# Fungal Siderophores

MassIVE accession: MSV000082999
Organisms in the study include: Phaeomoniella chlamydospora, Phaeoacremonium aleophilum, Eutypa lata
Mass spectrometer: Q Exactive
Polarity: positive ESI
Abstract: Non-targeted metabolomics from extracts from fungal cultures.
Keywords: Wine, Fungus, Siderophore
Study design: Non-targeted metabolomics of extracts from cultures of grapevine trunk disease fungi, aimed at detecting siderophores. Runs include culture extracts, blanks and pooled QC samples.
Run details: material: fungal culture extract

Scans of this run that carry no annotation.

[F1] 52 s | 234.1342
peak_list = {234.1364: 999, 150.0771: 942, 216.1243: 133}

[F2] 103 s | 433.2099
peak_list = {161.0118: 999, 259.0846: 979, 201.0430: 657, 219.0537: 601, 143.0013: 531, 84.9596: 401, 433.2077: 342, 277.0951: 302, 173.0483: 225, 375.1679: 136, 179.0221: 114, 115.0062: 82, 102.9700: 60, 133.0169: 58, 415.2001: 55, 231.0904: 47, 56.9652: 44}

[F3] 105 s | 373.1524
peak_list = {217.0380: 999, 315.1104: 488, 257.0689: 432, 235.0484: 396, 199.0271: 180, 373.1526: 174, 275.0795: 94}

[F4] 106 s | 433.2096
peak_list = {259.0845: 999, 161.0118: 844, 201.0427: 610, 219.0536: 546, 143.0011: 468, 84.9595: 362, 433.2094: 332, 277.0949: 255, 173.0481: 213, 375.1681: 117, 179.0220: 77, 115.0063: 65, 231.0899: 52, 102.9697: 50, 133.0168: 46, 300.1106: 43, 415.1997: 42}

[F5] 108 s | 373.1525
peak_list = {217.0380: 999, 315.1103: 454, 257.0690: 408, 235.0484: 362, 199.0270: 197, 373.1530: 129, 275.0791: 75}

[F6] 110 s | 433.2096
peak_list = {259.0846: 999, 161.0118: 847, 201.0428: 644, 219.0536: 564, 143.0012: 457, 84.9596: 354, 433.2094: 352, 277.0948: 282, 173.0480: 234, 375.1683: 129, 179.0220: 81, 102.9698: 66, 231.0903: 58, 415.1995: 56, 115.0063: 49, 133.0169: 47, 300.1103: 41}

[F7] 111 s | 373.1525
peak_list = {217.0379: 999, 315.1104: 480, 235.0482: 471, 257.0687: 430, 199.0268: 202, 373.1516: 193, 275.0796: 101}

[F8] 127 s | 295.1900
peak_list = {295.1861: 999, 136.0612: 12, 277.1758: 9, 162.0404: 9, 277.1402: 8, 134.0802: 8}

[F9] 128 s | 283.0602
peak_list = {283.0602: 999, 143.0312: 558}

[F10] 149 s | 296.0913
peak_list = {296.0913: 999, 252.1021: 358, 140.0135: 68, 142.0292: 42}

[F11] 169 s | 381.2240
peak_list = {381.2263: 999, 267.1561: 199, 267.1830: 12, 205.0485: 10, 358.9995: 10, 70.0654: 9, 167.2162: 9, 164.0708: 8, 209.8353: 8}

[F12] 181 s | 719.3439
peak_list = {719.3443: 999, 301.1250: 459, 273.1302: 382, 331.1345: 287, 70.0653: 183, 127.0364: 102, 91.9093: 89, 143.0312: 81, 203.0521: 62, 327.7353: 54, 124.9338: 45, 131.1396: 44, 95.0589: 41}

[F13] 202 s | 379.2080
peak_list = {379.2090: 999, 343.1194: 34, 361.1284: 27, 338.1354: 21, 167.0694: 13, 315.1214: 12, 124.9520: 12, 142.9389: 11, 361.2022: 9, 333.1329: 9, 356.1462: 8, 351.1473: 8, 265.1399: 7, 246.0987: 7, 244.0940: 6, 259.1068: 6, 268.8702: 6, 85.0010: 5, 77.0482: 5}

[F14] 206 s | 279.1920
peak_list = {279.1919: 999, 235.1299: 85, 221.1142: 75, 261.1480: 32, 191.1046: 21, 151.0735: 18, 243.1369: 18, 233.1161: 17, 167.0698: 16}

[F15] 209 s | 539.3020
peak_list = {70.0654: 999, 129.1018: 534, 427.4698: 454, 288.0541: 446, 450.2670: 437, 64.0753: 358}

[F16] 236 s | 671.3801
peak_list = {273.1182: 999, 70.0654: 642, 618.2171: 193, 144.1135: 177, 349.6610: 163}

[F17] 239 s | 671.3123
peak_list = {671.3116: 999, 273.1176: 410, 70.0654: 144, 427.1884: 62, 393.1885: 45, 401.2183: 37, 202.9389: 36, 374.3022: 32, 81.0639: 29, 73.0310: 29}

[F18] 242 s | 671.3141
peak_list = {671.3125: 999, 273.1178: 272, 70.0653: 168, 429.1190: 39, 393.1918: 39, 345.3382: 35, 354.9734: 34, 175.9469: 31, 123.8837: 28, 56.0536: 26}

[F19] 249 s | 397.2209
peak_list = {167.0700: 999, 397.2187: 971, 379.2108: 871, 361.2004: 300, 195.0648: 282, 343.1897: 256, 133.1009: 236, 73.0286: 194, 189.1270: 155, 171.1165: 154, 235.0964: 130, 323.1845: 126, 305.1736: 122, 209.0801: 117, 95.0489: 113, 107.0853: 109, 121.1008: 106, 93.0698: 103, 325.1791: 102, 135.1163: 100, 139.0388: 95, 95.0853: 91}

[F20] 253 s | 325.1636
peak_list = {325.1612: 999, 223.0963: 317, 307.1537: 317, 179.0702: 209, 85.0646: 195, 81.0701: 97, 289.1412: 87, 69.0338: 72, 93.0700: 69, 181.0858: 68, 89.0597: 67, 167.0695: 62, 225.1909: 61, 70.0654: 55, 185.9385: 53, 216.1805: 53, 126.1081: 50, 119.0849: 48, 76.9615: 42, 59.9910: 37}

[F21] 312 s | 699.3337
peak_list = {361.1620: 999, 126.9999: 569, 257.1512: 495, 70.0654: 188, 361.1177: 53}

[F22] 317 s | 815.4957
peak_list = {70.0653: 999, 344.1806: 853, 227.1027: 353, 199.1076: 284, 588.2977: 253, 815.4964: 190, 217.1337: 143, 229.1177: 125, 192.1008: 90, 228.1224: 67, 210.1130: 52, 245.1285: 49, 120.0809: 46}

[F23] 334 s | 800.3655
peak_list = {185.0415: 999, 226.0684: 943, 800.3641: 629, 412.1940: 509, 244.0786: 426, 367.1718: 193, 209.1148: 177, 309.1677: 149, 574.2496: 71, 371.1677: 71, 226.0894: 44, 143.0317: 44, 318.0752: 44, 322.2157: 41}

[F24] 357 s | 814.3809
peak_list = {226.0681: 999, 814.3821: 682, 185.0416: 597, 244.0787: 539, 412.1936: 498, 425.1809: 270, 209.1143: 248, 363.1760: 188, 263.1250: 157, 514.2239: 141, 574.2485: 129, 125.0205: 60, 124.0367: 50, 311.1449: 50, 371.1662: 40, 309.1666: 40}

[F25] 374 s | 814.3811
peak_list = {226.0683: 999, 185.0416: 833, 814.3818: 548, 263.1245: 475, 425.1778: 428, 244.0784: 398, 412.1930: 355, 209.1144: 197, 363.1772: 196, 299.1094: 177, 309.1660: 125, 143.0315: 84, 371.1679: 74, 281.1352: 73, 138.0548: 69, 611.3014: 66, 124.0367: 54, 148.0366: 47, 365.1572: 44, 85.0648: 43}

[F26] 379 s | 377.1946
peak_list = {137.0957: 999, 377.1922: 534, 359.1845: 416, 179.0698: 355, 207.0647: 306, 289.1423: 233, 69.0336: 198, 139.0385: 182, 223.0960: 172, 181.0854: 140, 81.0334: 86, 109.1009: 79, 261.1111: 77, 93.0696: 77, 341.1739: 71, 167.0698: 63, 133.1008: 56, 151.0750: 55, 123.0800: 54, 111.0801: 47, 81.0698: 45, 151.1113: 41}

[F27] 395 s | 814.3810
peak_list = {226.0682: 999, 814.3808: 608, 185.0415: 461, 244.0786: 436, 412.1930: 378, 425.1787: 362, 363.1770: 268, 209.1140: 166, 263.1243: 91, 177.0518: 61, 89.0596: 61, 245.1140: 61, 161.0085: 57, 371.1671: 57, 628.3347: 55, 743.2412: 48, 109.9574: 45, 70.0651: 44}

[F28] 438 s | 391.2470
peak_list = {391.2501: 999, 269.2254: 421, 95.0854: 307, 119.0854: 302, 109.1010: 301, 81.0699: 266, 159.1167: 258, 121.1010: 250, 145.1008: 226, 147.1164: 221, 215.1794: 212, 107.0853: 210, 105.0695: 207, 133.1010: 203, 187.1473: 187, 157.1007: 180, 213.1631: 179, 287.2352: 159, 171.1160: 155, 127.1114: 153, 373.2376: 149, 161.1319: 146}

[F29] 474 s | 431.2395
peak_list = {431.2349: 999, 126.9998: 302, 327.2285: 183, 345.1348: 114, 69.0336: 83, 124.9513: 59, 155.0683: 46, 369.2369: 23, 142.9388: 15, 359.2804: 12, 387.2478: 12, 73.0281: 12}

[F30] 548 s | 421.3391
peak_list = {421.3402: 999, 341.2655: 547, 126.0523: 230, 363.3338: 180, 318.2758: 161, 364.0909: 97, 296.2931: 77}
